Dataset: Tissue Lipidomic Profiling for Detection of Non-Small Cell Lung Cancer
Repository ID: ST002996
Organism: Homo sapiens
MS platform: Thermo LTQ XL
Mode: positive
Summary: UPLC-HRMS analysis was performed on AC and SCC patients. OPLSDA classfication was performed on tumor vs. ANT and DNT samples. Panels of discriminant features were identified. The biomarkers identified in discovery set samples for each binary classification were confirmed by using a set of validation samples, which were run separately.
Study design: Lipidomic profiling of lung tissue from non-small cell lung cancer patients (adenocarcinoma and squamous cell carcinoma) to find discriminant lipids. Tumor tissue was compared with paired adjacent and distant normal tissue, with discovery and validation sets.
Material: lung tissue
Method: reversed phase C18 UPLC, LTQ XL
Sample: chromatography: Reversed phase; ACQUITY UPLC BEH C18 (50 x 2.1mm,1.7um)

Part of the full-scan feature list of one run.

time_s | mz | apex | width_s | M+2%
569 | 760.363 | 5.2e4 | 13 | -
569 | 1499.122 | 4.0e4 | 15 | -
569 | 1142.269 | 2.3e4 | 16 | -
569 | 190.923 | 2.3e4 | 12 | -
569 | 196.371 | 2.1e4 | 8 | -
570 | 760.675 | 1.7e5 | 29 | -
570 | 760.501 | 1.6e5 | 16 | -
570 | 283.734 | 1.4e5 | 74 | -
570 | 760.826 | 5.2e4 | 11 | -
570 | 796.579 | 3.8e4 | 8 | -
570 | 197.076 | 2.4e4 | 5 | -
571 | 810.553 | 1.8e5 | 13 | 21
571 | 810.661 | 1.5e5 | 10 | -
571 | 810.538 | 1.3e5 | 16 | -
571 | 734.643 | 8.4e4 | 6 | -
571 | 760.405 | 8.4e4 | 14 | -
571 | 735.626 | 7.8e4 | 19 | -
571 | 810.689 | 7.7e4 | 16 | -
571 | 760.761 | 7.7e4 | 21 | -
571 | 836.635 | 7.6e4 | 15 | -
571 | 811.535 | 5.6e4 | 12 | -
571 | 810.406 | 5.4e4 | 9 | -
571 | 429.576 | 4.6e4 | 8 | -
571 | 811.507 | 4.3e4 | 9 | -
571 | 786.684 | 4.1e4 | 4 | -
571 | 760.273 | 4.1e4 | 7 | -
571 | 282.121 | 2.2e4 | 6 | -
571 | 171.576 | 2.1e4 | 12 | -
571 | 761.037 | 2.0e4 | 10 | -
571 | 810.670 | 1.4e5 | 22 | -
571 | 810.543 | 1.2e5 | 5 | -
571 | 760.690 | 9.7e4 | 16 | -
571 | 707.578 | 3.7e4 | 9 | -
571 | 756.559 | 2.8e4 | 8 | -
572 | 787.554 | 4.8e4 | 5 | -
572 | 736.608 | 4.1e4 | 20 | -
572 | 799.602 | 2.6e4 | 16 | -
572 | 761.166 | 2.1e4 | 8 | -
572 | 154.646 | 1.9e4 | 9 | -
572 | 762.719 | 1.9e4 | 4 | -
